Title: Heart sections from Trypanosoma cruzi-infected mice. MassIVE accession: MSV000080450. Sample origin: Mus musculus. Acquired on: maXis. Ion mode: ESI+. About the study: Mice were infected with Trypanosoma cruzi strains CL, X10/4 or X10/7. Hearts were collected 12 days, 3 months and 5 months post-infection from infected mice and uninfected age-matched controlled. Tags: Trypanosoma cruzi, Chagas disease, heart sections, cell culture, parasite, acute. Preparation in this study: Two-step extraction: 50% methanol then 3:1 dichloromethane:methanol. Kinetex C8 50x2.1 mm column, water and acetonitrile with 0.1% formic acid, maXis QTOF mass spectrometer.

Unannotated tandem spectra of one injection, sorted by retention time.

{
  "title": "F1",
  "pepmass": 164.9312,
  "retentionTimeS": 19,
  "msms": [[164.931,100],[120.107,18],[120.076,13],[123.045,10],[95.052,9],[149.020,9],[84.959,9],[96.921,5]]
}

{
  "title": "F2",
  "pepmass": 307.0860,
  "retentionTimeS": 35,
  "msms": [[84.044,100],[85.043,27],[76.022,27],[185.038,18],[80.049,9],[291.067,8],[209.010,7],[83.059,7],[233.112,7],[90.967,6],[197.046,6],[257.083,6],[190.963,6],[116.022,6],[131.048,6],[157.049,6],[108.047,5],[142.952,5],[206.937,5],[79.055,5],[109.074,5],[114.041,5],[140.011,5],[174.041,5],[188.932,5],[112.022,5],[141.049,5],[155.084,5]]
}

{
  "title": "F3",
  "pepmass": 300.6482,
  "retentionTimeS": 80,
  "msms": [[204.100,100],[246.120,70],[85.027,68],[86.059,67],[263.147,50],[221.127,49],[131.015,40],[176.093,39],[161.093,39],[126.056,38],[102.069,30],[98.060,30],[109.030,29],[186.085,29],[80.050,24],[116.968,24],[280.914,23],[292.142,23],[128.076,21],[98.030,20],[110.059,19],[82.060,18],[99.035,18],[120.089,18],[197.899,18],[264.150,17],[163.070,17],[222.133,16]]
}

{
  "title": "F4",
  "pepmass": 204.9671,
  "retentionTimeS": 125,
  "msms": [[118.067,100],[146.060,87],[115.054,48],[142.067,44],[188.071,40],[170.060,23],[108.956,23],[143.069,21],[132.085,19],[189.072,19],[147.062,19],[117.054,17],[159.101,17],[91.053,16],[117.075,15],[156.078,15],[121.048,13],[144.072,12],[116.056,12],[134.970,11],[130.056,11],[105.044,11],[119.083,10],[115.007,10],[136.992,9],[110.973,8],[74.931,7],[133.081,7]]
}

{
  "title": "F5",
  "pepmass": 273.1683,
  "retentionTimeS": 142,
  "msms": [[273.166,100],[119.084,11],[84.082,10],[111.044,9],[121.101,9],[105.071,9],[120.080,7],[97.064,6],[173.109,6],[150.018,6],[177.046,6],[95.049,5],[149.096,5],[158.113,5],[257.177,5],[81.072,5],[123.087,5],[111.084,5],[130.067,5],[92.062,5],[247.221,5],[114.106,5],[170.079,4],[203.140,4],[79.055,4],[123.117,4],[168.103,4],[95.089,4]]
}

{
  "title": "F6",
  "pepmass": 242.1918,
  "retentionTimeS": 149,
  "msms": [[242.194,100],[169.102,39],[216.080,30],[172.088,29],[199.139,22],[140.146,21],[198.070,19],[200.138,19],[129.052,19],[156.138,16],[225.141,16],[225.161,16],[161.099,15],[226.159,14],[83.049,14],[130.062,14],[171.105,14],[95.089,13],[93.070,13],[197.142,10],[170.108,10],[135.083,10],[145.083,9],[196.124,9],[97.066,9],[165.044,9],[197.090,9],[228.159,9]]
}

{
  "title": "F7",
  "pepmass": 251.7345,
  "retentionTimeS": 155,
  "msms": [[209.152,100],[235.165,58],[127.073,52],[153.092,51],[133.069,46],[81.070,42],[95.086,34],[125.107,31],[139.070,29],[134.071,29],[119.085,28],[98.095,26],[107.085,25],[147.080,25],[95.053,23],[140.142,23],[196.178,21],[236.170,21],[167.131,20],[209.187,20],[210.155,20],[155.018,19],[137.101,18],[93.073,17],[191.104,17],[233.151,17],[235.804,17],[124.060,17]]
}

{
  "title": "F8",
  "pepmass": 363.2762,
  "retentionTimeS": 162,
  "msms": [[171.016,100],[153.003,37],[157.002,20],[155.019,20],[121.014,18],[137.011,17],[81.069,14],[79.019,13],[75.025,13],[156.022,12],[173.014,12],[119.001,11],[79.053,10],[251.152,10],[363.272,9],[117.070,8],[191.148,7],[93.032,7],[107.046,6],[133.063,6],[172.014,5],[123.051,5],[189.136,5],[361.204,5],[270.279,5],[139.998,5],[112.085,5],[252.161,5]]
}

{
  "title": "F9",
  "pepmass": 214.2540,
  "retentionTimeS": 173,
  "msms": [[214.255,100],[113.034,11],[140.142,10],[91.956,10],[98.103,9],[85.100,9],[95.017,8],[97.062,7],[178.171,7],[75.021,7],[81.023,7],[81.069,7],[91.052,6],[79.055,6],[129.991,5],[79.022,5]]
}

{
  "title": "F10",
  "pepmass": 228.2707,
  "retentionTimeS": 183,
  "msms": [[228.269,100],[98.102,16],[106.066,14],[84.081,11],[92.056,11],[127.071,11],[94.079,11],[140.014,11],[93.057,11],[136.953,10],[122.991,9],[127.034,9],[139.085,9],[114.970,6]]
}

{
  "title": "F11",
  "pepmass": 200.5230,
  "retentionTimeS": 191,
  "msms": [[81.069,100],[140.144,91],[134.070,88],[193.121,74],[84.079,51],[171.127,50],[179.105,43],[79.053,40],[159.066,39],[189.090,33],[160.062,32],[153.092,31],[180.106,29],[95.088,27],[109.061,25],[124.126,25],[127.065,25],[143.048,24],[105.048,24],[102.946,23],[110.066,23],[111.063,22],[172.078,21],[92.052,20],[150.094,20],[78.010,19],[136.062,19],[172.106,19]]
}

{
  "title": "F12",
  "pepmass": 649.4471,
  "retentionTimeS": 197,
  "msms": [[184.075,100],[649.450,88],[86.096,34],[125.000,28],[98.984,6],[185.079,5],[104.108,5],[81.069,4],[89.059,3],[186.078,3],[79.056,2],[87.103,2],[244.155,2],[95.085,2],[97.101,2],[121.100,2],[242.286,2],[143.010,1],[243.295,1],[93.067,1],[137.059,1],[99.042,1],[81.034,1],[107.068,1],[184.036,1],[184.964,1],[209.090,1]]
}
